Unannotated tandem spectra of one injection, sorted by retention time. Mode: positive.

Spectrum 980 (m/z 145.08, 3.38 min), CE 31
m/e: 85.11 86.06 103.07 127.05
Abundance: 10000 565 457 4578

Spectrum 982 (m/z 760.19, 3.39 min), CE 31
m/e: 270.20 330.31 333.12 369.14 387.22 583.34 584.32 585.21 593.89 594.50 604.41 643.93 649.21 658.11 686.41 687.40 696.45 701.62 702.62 742.23 743.09 751.05
Abundance: 1324 1631 1725 1219 6602 8672 1488 1044 5557 4094 1547 1232 3862 4451 1720 1078 2014 10000 1559 3533 2257 1820

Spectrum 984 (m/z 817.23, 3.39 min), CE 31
m/e: 270.19 302.11 319.13 320.20 330.29 387.18 429.23 447.15 583.30 584.42 593.98 649.13 658.15 696.44 731.64 750.07 758.43 759.21 799.33 799.96 800.57 808.05
Abundance: 1705 1530 7617 1562 1687 6729 1497 4709 8955 2507 2025 2418 3052 2487 2871 1575 10000 9868 5225 3674 2024 1985

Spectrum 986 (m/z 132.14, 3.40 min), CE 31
m/e: 86.12
Abundance: 10000

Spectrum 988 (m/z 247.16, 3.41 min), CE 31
m/e: 144.09 203.09 229.02
Abundance: 10000 2598 1453

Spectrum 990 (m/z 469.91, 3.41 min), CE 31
m/e: 396.11 397.14 423.11 424.16 451.34 452.18 453.20
Abundance: 10000 1987 1801 859 1545 1934 673

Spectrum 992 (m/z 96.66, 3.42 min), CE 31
m/e: 55.06 68.28 69.07 79.12 80.26
Abundance: 3794 2362 10000 2952 867

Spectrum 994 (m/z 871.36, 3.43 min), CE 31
m/e: 495.18 518.05 519.14 567.69 595.17 645.50 665.40 666.08 685.02 694.19 701.68 708.61 715.22 783.54 795.38 820.25 821.11 824.49 825.22 838.72 846.44 850.51
Abundance: 1539 10000 1379 3013 2451 1716 2130 1392 2676 1428 2905 3438 1399 2341 1577 5269 1688 4619 3074 1882 3325 3599

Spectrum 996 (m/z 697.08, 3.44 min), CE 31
m/e: 414.20 513.44 518.06 595.50 636.22 645.18 660.03 661.31 665.70 666.68 670.28 685.15
Abundance: 580 442 987 1116 838 1025 10000 795 3269 431 479 685

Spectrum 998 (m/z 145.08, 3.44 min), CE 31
m/e: 85.10 86.09 103.13 127.05
Abundance: 10000 635 467 4578

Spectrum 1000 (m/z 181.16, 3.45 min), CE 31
m/e: 133.08 134.14 135.09 136.18
Abundance: 5068 10000 3499 493

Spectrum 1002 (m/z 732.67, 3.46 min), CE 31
m/e: 549.86 551.09 552.16 553.13 601.16 671.22 686.82 688.90 697.06 698.96 699.65 700.84 712.69 713.42 714.35 715.32 716.04 717.37 718.92 721.23 722.25 723.22
Abundance: 3950 3599 4294 4526 3015 4526 3342 3955 2661 4260 3894 4414 6685 6367 10000 2703 2595 2419 2969 3088 6045 5361

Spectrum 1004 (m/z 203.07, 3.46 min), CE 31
m/e: 143.21 156.07 159.04 160.09 168.18 184.07 185.13
Abundance: 431 879 10000 1088 446 603 2517

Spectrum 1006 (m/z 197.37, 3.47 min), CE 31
m/e: 119.11 124.00 151.22 152.13 164.07 165.19 166.13 168.06 169.26 178.97 180.12
Abundance: 429 10000 677 1038 999 1637 520 1077 726 2979 2214

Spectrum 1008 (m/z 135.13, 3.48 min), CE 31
m/e: 89.12 107.14 135.15
Abundance: 10000 1021 4451

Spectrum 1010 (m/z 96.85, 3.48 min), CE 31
m/e: 55.20 69.19 79.30
Abundance: 7119 10000 9531

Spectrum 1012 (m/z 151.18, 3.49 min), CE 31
m/e: 107.14 109.08 122.11 123.07 124.10 133.11
Abundance: 1417 637 706 10000 1056 492

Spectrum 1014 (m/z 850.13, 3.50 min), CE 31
m/e: 632.02 674.07 710.17 723.48 724.22 742.71 746.28 752.01 752.72 759.57 775.85 776.66 778.99 782.12 784.74 785.41 786.60 809.45 832.29 834.14 837.49 838.14
Abundance: 2915 954 1191 1959 2075 1368 1120 5693 4077 1653 4229 1685 2124 1094 3718 10000 886 3481 6099 1970 1621 985

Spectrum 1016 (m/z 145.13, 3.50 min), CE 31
m/e: 85.09 86.09 103.16 127.06
Abundance: 10000 617 493 4578

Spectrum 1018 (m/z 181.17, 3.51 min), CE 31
m/e: 133.08 134.14 135.13 148.95
Abundance: 6064 10000 2549 522

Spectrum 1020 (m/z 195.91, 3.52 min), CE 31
m/e: 137.10 151.05 154.16 163.27 164.00 177.10 178.10 179.05
Abundance: 549 444 953 2297 10000 1085 2399 597

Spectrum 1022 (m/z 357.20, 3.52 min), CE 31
m/e: 340.13 348.62
Abundance: 10000 8208

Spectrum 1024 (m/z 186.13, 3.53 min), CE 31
m/e: 110.06 111.14 123.11 125.15 126.09 138.30 139.09 140.16 141.06 143.09 149.08 151.18 153.15 154.07 157.08 158.11 167.06 168.22 169.06 170.07
Abundance: 10000 1008 839 631 1181 582 1702 1017 555 622 526 956 750 1272 2472 841 9404 5679 6172 1373

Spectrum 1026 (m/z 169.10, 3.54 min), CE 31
m/e: 107.12 109.13 123.17 136.98 141.11 150.09 151.07
Abundance: 692 450 1139 1746 2319 3723 10000

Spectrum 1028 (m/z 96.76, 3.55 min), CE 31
m/e: 55.25 67.80 69.18 79.07
Abundance: 6162 451 8228 10000

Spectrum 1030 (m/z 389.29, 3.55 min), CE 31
m/e: 312.24 313.24 314.22 324.32 325.25 326.30 343.21 344.21 370.38 371.28 372.27
Abundance: 1071 10000 1906 654 4114 1292 1512 580 1202 7285 2089

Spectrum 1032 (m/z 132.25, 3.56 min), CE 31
m/e: 86.10
Abundance: 10000

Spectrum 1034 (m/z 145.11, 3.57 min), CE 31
m/e: 85.11 86.12 103.17 127.08
Abundance: 10000 673 411 4971

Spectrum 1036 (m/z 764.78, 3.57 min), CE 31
m/e: 304.96 452.42 513.20 595.31 595.93 608.34 609.36 644.97 677.92 678.54 685.00 686.03 687.24 701.31 702.12 707.46 708.79 718.07 727.63 737.21 750.00 750.74
Abundance: 1821 1863 623 1461 607 10000 2208 3379 1193 974 4656 620 693 1261 1110 1812 7480 4648 1183 1400 933 1118

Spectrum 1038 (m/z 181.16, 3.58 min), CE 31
m/e: 133.13 134.16 135.10 149.04
Abundance: 5469 10000 2054 988

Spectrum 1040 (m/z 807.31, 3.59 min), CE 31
m/e: 389.91 439.26 537.69 645.03 684.98 701.57 708.71 709.66 718.03 736.81 737.77 750.19 750.85 760.60 763.13 778.36 779.51 780.46 783.38 784.63 785.41 791.82
Abundance: 3721 1344 1603 1542 3435 1519 4626 661 1566 876 609 2034 1108 744 1392 10000 3689 940 5308 2362 1046 1665

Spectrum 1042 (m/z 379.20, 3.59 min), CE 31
m/e: 362.15 370.62
Abundance: 10000 9219

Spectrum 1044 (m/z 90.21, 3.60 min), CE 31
m/e: 61.31 62.03 72.07 73.17
Abundance: 527 2566 10000 1201

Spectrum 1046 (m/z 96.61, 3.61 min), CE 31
m/e: 55.15 68.25 69.13 79.17
Abundance: 2791 2793 10000 5288

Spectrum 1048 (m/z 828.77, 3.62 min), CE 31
m/e: 601.37 624.38 647.58 687.92 695.31 707.98 712.23 713.10 753.11 781.48 796.15 798.74 803.15 803.96 810.86 812.44
Abundance: 823 596 615 591 505 2279 1506 745 4224 7690 402 1016 10000 856 1310 4043

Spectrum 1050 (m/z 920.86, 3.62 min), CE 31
m/e: 500.35 785.74 823.42 830.00 847.17 852.57 853.32 881.60 890.99 891.71 909.70
Abundance: 1067 2118 4688 645 720 1060 10000 560 2629 854 1013

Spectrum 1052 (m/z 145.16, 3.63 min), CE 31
m/e: 85.10 86.19 103.17 127.05
Abundance: 10000 603 509 4812

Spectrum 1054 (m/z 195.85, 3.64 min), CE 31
m/e: 154.14 163.28 163.94 177.08 178.10
Abundance: 482 1014 10000 872 1218

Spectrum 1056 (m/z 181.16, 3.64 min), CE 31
m/e: 132.32 133.17 134.10 135.12 149.12 162.02 163.02
Abundance: 453 6270 10000 2424 1254 427 429

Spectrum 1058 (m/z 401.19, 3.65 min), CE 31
m/e: 295.42 384.19 392.65
Abundance: 461 10000 8716

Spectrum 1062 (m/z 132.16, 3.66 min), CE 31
m/e: 86.09
Abundance: 10000

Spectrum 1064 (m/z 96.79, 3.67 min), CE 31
m/e: 55.20 56.12 69.10 79.11
Abundance: 4900 515 7817 10000

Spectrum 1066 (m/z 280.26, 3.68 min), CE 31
m/e: 207.20 219.19 234.24 235.22 236.20
Abundance: 561 496 10000 1688 707

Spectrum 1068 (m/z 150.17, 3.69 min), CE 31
m/e: 107.11 108.20 121.16 122.18 123.16 130.17 131.09 132.12 133.20 150.18
Abundance: 4419 511 1155 1514 3220 1082 7285 10000 3547 2394

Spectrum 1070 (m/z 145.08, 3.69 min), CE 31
m/e: 85.10 86.20 103.18 127.14
Abundance: 10000 645 520 5029

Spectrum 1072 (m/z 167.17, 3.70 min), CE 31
m/e: 107.13 120.12 121.12 123.14 124.07 135.00 138.18 139.20 148.07 149.21 150.08
Abundance: 497 7651 3257 1090 448 7896 923 1256 421 3752 10000

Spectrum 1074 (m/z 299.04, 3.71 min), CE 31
m/e: 150.12
Abundance: 10000

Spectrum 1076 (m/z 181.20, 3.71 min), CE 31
m/e: 133.14 134.14 135.13 148.99 163.08
Abundance: 6313 10000 2487 439 417

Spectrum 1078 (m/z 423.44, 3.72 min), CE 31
m/e: 273.59 406.27 414.64
Abundance: 608 10000 6436

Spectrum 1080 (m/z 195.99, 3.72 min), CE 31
m/e: 137.08 154.16 161.21 163.30 164.01 167.12 177.23 178.01 179.09
Abundance: 486 873 638 1178 7075 723 1896 3169 10000

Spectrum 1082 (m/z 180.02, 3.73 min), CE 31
m/e: 132.08 133.11 134.19 135.22 161.07 163.02
Abundance: 1279 5425 3879 560 1345 10000

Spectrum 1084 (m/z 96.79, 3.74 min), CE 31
m/e: 55.21 57.42 67.14 69.15 79.03
Abundance: 2827 810 2441 10000 5322

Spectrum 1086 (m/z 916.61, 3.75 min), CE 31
m/e: 562.19 579.18 641.91 672.28 689.32 690.24 698.77 707.25 708.26 723.50 743.65 744.46 799.98 800.64 827.25 835.12 843.01 848.77 849.59 850.40 884.84 885.78
Abundance: 1359 2776 1127 1028 3196 3782 2598 7305 2218 1166 7314 1243 10000 7568 1054 3069 6597 9614 4426 1705 2678 2479

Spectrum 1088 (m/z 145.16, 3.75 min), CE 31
m/e: 85.09 86.09 103.16 127.19
Abundance: 10000 647 548 4434

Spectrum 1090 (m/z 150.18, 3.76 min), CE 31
m/e: 104.06 107.12 118.08 121.04 122.18 123.19 130.14 131.18 132.15 133.16 150.16
Abundance: 911 1362 470 3140 3054 9834 1099 6938 10000 6206 1781

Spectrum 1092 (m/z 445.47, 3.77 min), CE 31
m/e: 251.74 273.65 295.54 428.27 436.66
Abundance: 706 471 667 10000 4951

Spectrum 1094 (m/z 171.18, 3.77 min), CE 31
m/e: 72.08 89.09
Abundance: 1096 10000

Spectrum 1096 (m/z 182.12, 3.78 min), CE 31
m/e: 133.16 134.14 135.12 136.14
Abundance: 4805 10000 3582 551

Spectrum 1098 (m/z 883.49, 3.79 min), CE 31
m/e: 580.50 627.48 630.86 633.55 677.71 678.70 727.31 732.59 777.30 788.96 832.34 834.08 867.14 868.06
Abundance: 458 591 434 937 10000 1627 506 2194 478 761 762 2654 425 402

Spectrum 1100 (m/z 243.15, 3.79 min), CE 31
m/e: 172.10 173.18 198.10 199.20 200.08 201.11 216.03 226.05 227.10 243.14
Abundance: 10000 969 7036 1311 7007 991 1615 2695 408 1713

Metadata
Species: Rattus norvegicus
Instrument: Thermo Q Exactive Orbitrap
Material: brain tissue
Method: positive mode, reversed phase C18-PFP
Sample: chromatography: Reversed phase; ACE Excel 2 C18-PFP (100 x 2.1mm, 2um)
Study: Cocaine administration and withdrawal
